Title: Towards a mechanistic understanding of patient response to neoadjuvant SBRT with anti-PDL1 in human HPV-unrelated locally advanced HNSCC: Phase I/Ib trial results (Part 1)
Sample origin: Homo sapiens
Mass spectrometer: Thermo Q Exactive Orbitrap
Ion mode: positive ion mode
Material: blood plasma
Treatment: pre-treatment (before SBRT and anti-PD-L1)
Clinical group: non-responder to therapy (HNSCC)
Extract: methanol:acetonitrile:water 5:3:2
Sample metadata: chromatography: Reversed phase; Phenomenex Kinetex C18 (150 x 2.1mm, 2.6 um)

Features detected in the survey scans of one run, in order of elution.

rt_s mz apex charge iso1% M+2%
105 314.217 2.5e5 - - -
105 508.847 1.4e5 - - -
105 159.084 1.2e5 - - -
105 161.057 1.2e5 - - -
105 197.129 1.2e5 - - -
105 132.045 1.1e5 - - -
105 127.076 1.0e5 - - -
105 280.154 9.8e4 - - -
105 171.102 8.4e4 - - -
105 177.102 6.8e4 - - -
105 137.060 6.2e4 - - -
105 196.017 5.9e4 - - -
105 190.050 5.8e4 - - -
105 121.065 5.5e4 - - -
105 171.076 5.1e4 - - -
105 115.095 4.6e4 - - -
105 119.086 4.5e4 - - -
105 153.127 4.2e4 - - -
105 182.081 3.8e4 - - -
105 146.980 3.3e4 - - -
106 160.133 3.3e5 - - -
106 476.307 1.9e5 - - -
106 213.112 1.3e5 - - -
106 190.090 9.7e4 - - -
106 144.982 8.3e4 - - -
106 267.180 2.3e5 - - -
106 663.958 2.1e5 - - -
107 737.731 2.6e5 - - -
107 663.857 2.1e5 - - -
107 141.091 2.0e5 - - -
107 241.203 1.8e5 - - -
107 447.153 3.7e5 - - -
107 163.057 3.6e5 - - -
107 224.080 3.3e5 - - -
107 431.189 3.3e5 - - -
107 737.507 3.2e5 - - -
107 829.820 2.8e5 - - -
107 171.138 1.3e5 - - -
107 105.034 3.6e5 - - -
107 826.759 2.0e5 - - -
108 118.065 2.8e5 - - -
108 780.908 3.4e5 - - -
108 274.092 3.3e5 - - -
108 144.066 2.4e5 - - -
108 292.102 1.8e5 - - -
108 121.029 1.8e5 - - -
108 366.139 1.8e5 - - -
109 115.089 1.2e5 - - -
109 589.793 3.5e5 - - -
109 204.105 2.1e5 - - -
109 241.104 1.2e5 - - -
110 211.144 3.3e5 - - -
110 85.065 3.0e5 - - -
110 572.766 2.6e5 - - -
110 156.991 2.2e5 - - -
110 555.176 1.5e5 - - -
110 445.861 1.4e5 - - -
110 102.536 1.4e5 - - -
110 196.017 1.4e5 - - -
110 85.085 1.3e5 - - -
110 151.035 1.3e5 - - -
110 182.985 2.8e5 - - -
110 311.155 2.7e5 - - -
110 172.133 2.7e5 - - -
110 163.133 2.5e5 - - -
110 123.041 2.3e5 - - -
110 131.534 2.3e5 - - -
110 181.086 1.8e5 - - -
110 636.758 1.8e5 - - -
110 227.154 1.8e5 - - -
110 313.162 1.7e5 - - -
110 89.507 1.6e5 - - -
110 223.988 1.5e5 - - -
110 110.522 1.5e5 - - -
110 124.087 1.5e5 - - -
110 72.082 1.4e5 - - -
110 109.522 1.4e5 - - -
110 115.039 1.3e5 - - -
110 164.067 1.3e5 - - -
110 301.105 1.3e5 - - -
110 346.009 1.2e5 - - -
110 97.992 1.1e5 - - -
110 151.075 9.5e4 - - -
110 143.034 1.8e5 - - -
110 183.101 1.1e5 - - -
110 259.117 1.1e5 - - -
110 90.092 9.6e4 - - -
110 464.131 9.3e4 - - -
110 135.102 8.1e4 - - -
110 132.531 8.1e4 - - -
111 628.194 2.2e5 1 65 51
111 117.091 1.4e5 - - -
111 659.833 1.6e5 - - -
111 165.031 1.2e5 - - -
111 464.191 1.1e5 - - -
111 166.086 1.0e5 - - -
111 332.243 1.0e5 - - -
111 171.076 9.9e4 - - -
111 199.180 9.5e4 - - -
111 136.076 9.1e4 - - -
111 137.132 3.7e5 - - -
111 169.122 3.4e5 - - -
111 80.050 3.1e5 - - -
111 568.339 3.0e5 1 46 -
111 186.221 2.8e5 - - -
111 328.084 2.6e5 - - -
111 268.104 2.4e5 - - -
111 151.096 2.4e5 - - -
111 82.066 2.2e5 - - -
111 188.092 2.1e5 - - -
111 389.111 2.1e5 - - -
111 109.102 2.0e5 - - -
111 251.185 2.0e5 - - -
111 225.112 1.8e5 - - -
111 214.144 1.6e5 - - -
111 632.806 1.3e5 - - -
111 360.968 1.3e5 - - -
111 115.075 1.3e5 - - -
111 161.096 1.3e5 - - -
111 81.071 1.2e5 - - -
111 139.050 1.2e5 - - -
111 480.157 1.1e5 - - -
111 86.061 1.1e5 - - -
111 556.173 1.1e5 - - -
111 283.263 1.1e5 - - -
111 113.964 9.7e4 - - -
111 225.060 9.2e4 - - -
111 152.071 8.8e4 - - -
111 156.560 8.1e4 - - -
112 102.067 3.3e5 - - -
112 277.102 2.6e5 - - -
112 495.327 2.2e5 - - -
112 133.101 2.1e5 - - -
112 123.117 2.0e5 - - -
112 328.060 1.9e5 - - -
112 330.084 1.9e5 - - -
112 96.081 1.8e5 - - -
112 373.098 1.7e5 - - -
112 146.081 1.7e5 - - -
112 141.091 1.5e5 - - -
112 125.096 1.4e5 - - -
112 112.076 1.4e5 - - -
112 143.070 1.3e5 - - -
112 312.217 1.3e5 - - -
112 181.072 1.1e5 - - -
112 84.067 1.1e5 - - -
112 226.038 1.0e5 - - -
112 116.053 1.0e5 - - -
112 171.102 9.1e4 - - -
112 302.232 2.8e5 - - -
112 74.061 2.8e5 - - -
112 209.117 2.4e5 - - -
112 279.159 1.8e5 - - -
112 213.370 1.6e5 - - -
112 216.907 1.5e5 - - -
112 135.080 1.2e5 - - -
112 75.056 1.1e5 - - -
112 149.045 9.9e4 - - -
112 95.061 9.6e4 - - -
112 217.105 9.3e4 - - -
112 135.117 9.1e4 - - -
112 104.071 8.7e4 - - -
112 190.071 2.4e5 - - -
112 227.128 2.2e5 - - -
112 185.059 1.7e5 - - -
112 102.092 1.7e5 - - -
112 127.112 1.7e5 - - -
112 240.180 7.1e4 - - -
113 127.075 9.7e4 - - -
113 378.111 8.7e4 - - -
113 315.143 3.6e5 - - -
113 345.227 2.9e5 1 24 -
113 140.011 2.1e5 - - -
113 367.209 1.9e5 - - -
113 304.175 1.6e5 - - -
113 326.209 1.6e5 - - -
113 371.111 1.5e5 - - -
113 291.195 1.5e5 - - -
113 199.169 1.4e5 - - -
113 482.324 7.2e4 - - -
113 174.149 5.5e4 - - -
113 246.243 3.6e5 - - -
113 98.985 2.6e5 - - -
113 208.073 2.2e5 - - -
113 146.060 1.6e5 - - -
113 176.071 1.5e5 - - -
113 224.063 9.6e4 - - -
113 89.060 9.1e4 - - -
113 73.048 8.3e4 - - -
113 185.115 7.8e4 - - -
113 399.129 7.5e4 - - -
113 309.227 6.0e4 - - -
113 239.127 5.2e4 - - -
114 113.071 1.5e5 - - -
114 107.071 1.4e5 - - -
114 309.205 1.2e5 - - -
114 109.023 8.5e4 - - -
114 195.993 6.9e4 - - -
114 90.527 5.3e4 - - -
114 313.162 2.9e5 - - -
114 247.154 2.4e5 - - -
114 585.270 1.8e5 1 27 -
114 390.285 1.6e5 - - -
114 115.087 1.5e5 - - -
114 269.136 1.4e5 - - -
114 301.164 8.1e4 - - -
114 593.156 7.5e4 - - -
114 87.092 5.3e4 - - -
114 429.152 2.6e5 1 22 -
114 111.519 1.6e5 - - -
114 81.045 1.5e5 - - -
114 582.207 1.5e5 1 53 -
114 139.112 1.5e5 - - -
114 83.486 1.3e5 - - -
114 69.046 1.2e5 - - -
114 157.122 1.1e5 - - -
114 264.180 9.4e4 - - -
114 656.225 9.4e4 - - -
114 191.070 9.2e4 - - -
114 99.056 9.0e4 - - -
114 332.206 7.9e4 - - -
114 196.017 7.5e4 - - -
114 151.035 7.5e4 - - -
114 508.188 7.3e4 - - -
114 380.256 7.0e4 - - -
114 212.164 6.6e4 - - -
114 90.508 6.4e4 - - -
114 287.148 6.3e4 - - -
114 297.242 5.3e4 - - -
114 398.341 4.1e4 - - -
115 112.018 3.4e5 - - -
115 132.531 1.6e5 - - -
115 139.988 1.4e5 - - -
115 209.081 1.2e5 - - -
115 158.986 9.1e4 - - -
115 149.060 8.5e4 - - -
115 246.142 7.5e4 - - -
115 305.159 7.4e4 - - -
115 246.170 7.3e4 - - -
115 269.211 6.8e4 - - -
115 111.522 6.6e4 - - -
115 117.066 6.2e4 - - -
115 230.175 6.0e4 - - -
115 211.169 5.9e4 - - -
115 285.169 5.7e4 - - -
115 221.081 5.5e4 - - -
115 94.546 4.9e4 - - -
115 171.138 7.7e4 - - -
116 131.534 3.1e5 - - -
116 129.127 2.9e5 - - -
116 328.248 2.9e5 - - -
116 291.180 2.9e5 - - -
116 155.107 2.7e5 - - -
116 142.123 2.5e5 - - -
116 510.355 2.3e5 1 41 -
116 190.086 2.2e5 - - -
116 220.583 2.0e5 - - -
116 155.047 1.9e5 - - -
116 811.666 1.7e5 - - -
116 130.065 1.4e5 - - -
116 415.104 1.1e5 - - -
116 519.138 1.1e5 - - -
116 267.135 1.1e5 - - -
116 243.159 1.1e5 - - -
116 103.051 1.0e5 - - -
116 508.376 9.1e4 - - -
116 417.105 9.1e4 - - -
116 123.049 9.1e4 - - -
116 706.586 8.8e4 - - -
116 225.160 8.7e4 - - -
116 211.133 8.5e4 - - -
116 242.175 8.4e4 - - -
116 743.345 8.0e4 - - -
116 382.271 7.7e4 - - -
116 200.164 7.4e4 - - -
116 325.164 7.3e4 - - -
116 799.667 7.2e4 - - -
116 508.339 6.9e4 - - -
116 340.248 6.8e4 - - -
116 856.516 6.8e4 - - -
116 122.097 6.6e4 - - -
116 185.077 6.6e4 - - -
116 89.069 6.5e4 - - -
116 151.075 6.5e4 - - -
116 127.016 6.1e4 - - -
116 130.159 5.9e4 - - -
116 405.149 5.7e4 - - -
116 480.308 5.6e4 - - -
116 702.212 5.5e4 - - -
116 118.032 5.0e4 - - -
116 114.559 4.8e4 - - -
116 299.258 4.5e4 - - -
116 132.035 4.5e4 - - -
116 172.133 4.1e4 - - -
116 82.639 1.9e5 - - -
116 83.487 1.8e5 - - -
116 878.498 1.3e5 - - -
116 226.216 1.2e5 - - -
116 111.117 1.2e5 - - -
116 223.133 1.2e5 - - -
116 184.986 8.2e4 - - -
116 261.169 7.4e4 - - -
116 543.327 5.8e4 - - -
116 98.513 5.3e4 - - -
116 73.533 4.6e4 - - -
116 298.082 4.5e4 - - -
116 140.071 3.6e4 - - -
117 426.225 2.0e5 - - -
117 85.068 1.1e5 - - -
117 566.322 7.6e4 - - -
117 187.134 6.2e4 - - -
117 330.227 5.9e4 - - -
117 168.065 4.9e4 - - -
117 167.070 4.3e4 - - -
117 171.149 3.4e5 - - -
117 244.190 3.1e5 - - -
117 518.321 3.0e5 1 33 -
117 536.270 2.9e5 1 24 -
117 689.558 2.7e5 1 40 -
117 381.167 2.2e5 - - -
117 785.649 2.2e5 1 43 -
117 780.551 2.1e5 1 49 -
117 546.352 1.8e5 - - -
117 813.682 1.7e5 1 59 -
117 730.593 1.6e5 1 33 -
117 519.243 1.2e5 - - -
117 330.264 1.2e5 - - -
117 198.149 1.0e5 - - -
117 468.308 9.6e4 - - -
117 800.614 9.3e4 1 50 -
117 746.567 8.4e4 - - -
117 790.558 8.3e4 - - -
117 792.589 7.6e4 - - -
117 344.289 6.7e4 - - -
117 767.576 6.6e4 - - -
117 342.278 6.5e4 - - -
117 265.143 6.0e4 - - -
117 100.051 3.9e4 - - -
117 82.638 1.6e5 - - -
117 352.291 1.1e5 2 61 -
117 744.553 8.5e4 - - -
117 804.550 8.2e4 1 55 -
117 347.206 6.7e4 - - -
117 673.527 5.4e4 - - -
117 466.316 4.9e4 - - -
117 320.207 3.9e4 - - -
117 256.263 3.7e4 - - -
118 129.091 2.2e5 - - -
118 275.148 1.5e5 - - -
118 105.043 1.5e5 - - -
118 208.097 1.4e5 - - -
118 255.206 1.3e5 - - -
118 297.167 1.1e5 - - -
118 541.225 9.3e4 - - -
118 292.175 8.8e4 - - -
118 796.583 8.2e4 1 46 -
118 570.354 8.0e4 - - -
118 329.195 7.1e4 - - -
118 706.537 7.0e4 - - -
118 725.556 6.8e4 - - -
118 153.127 6.6e4 - - -
118 742.573 6.3e4 - - -
118 129.066 4.9e4 - - -
118 225.148 4.7e4 - - -
118 209.153 4.6e4 - - -
118 729.590 3.1e5 - - -
118 144.982 2.8e5 - - -
118 756.553 2.6e5 1 46 -
118 732.553 2.5e5 1 58 -
118 542.323 1.9e5 - - -
118 834.599 1.7e5 1 71 32
118 342.263 1.7e5 - - -
118 502.292 1.4e5 - - -
118 302.214 1.4e5 - - -
118 240.232 1.3e5 - - -
118 766.573 1.3e5 - - -
118 759.635 1.3e5 - - -
118 480.344 1.3e5 - - -
118 251.127 1.1e5 - - -
118 146.980 1.1e5 - - -
118 125.000 1.1e5 - - -
118 256.190 1.1e5 - - -
118 199.133 9.2e4 - - -
118 768.587 8.8e4 1 60 -
118 177.091 8.5e4 - - -
118 914.559 8.3e4 - - -
118 193.122 7.7e4 - - -
118 832.582 7.4e4 1 44 -
118 227.200 7.1e4 - - -
118 269.138 6.9e4 - - -
118 794.603 6.7e4 - - -
118 133.101 6.6e4 - - -
118 482.360 6.5e4 - - -
118 813.612 5.4e4 - - -
118 558.384 5.2e4 - - -
118 197.153 5.0e4 - - -
118 205.122 5.0e4 - - -
118 143.107 4.7e4 - - -
118 514.358 3.9e4 - - -
118 150.128 3.6e4 - - -
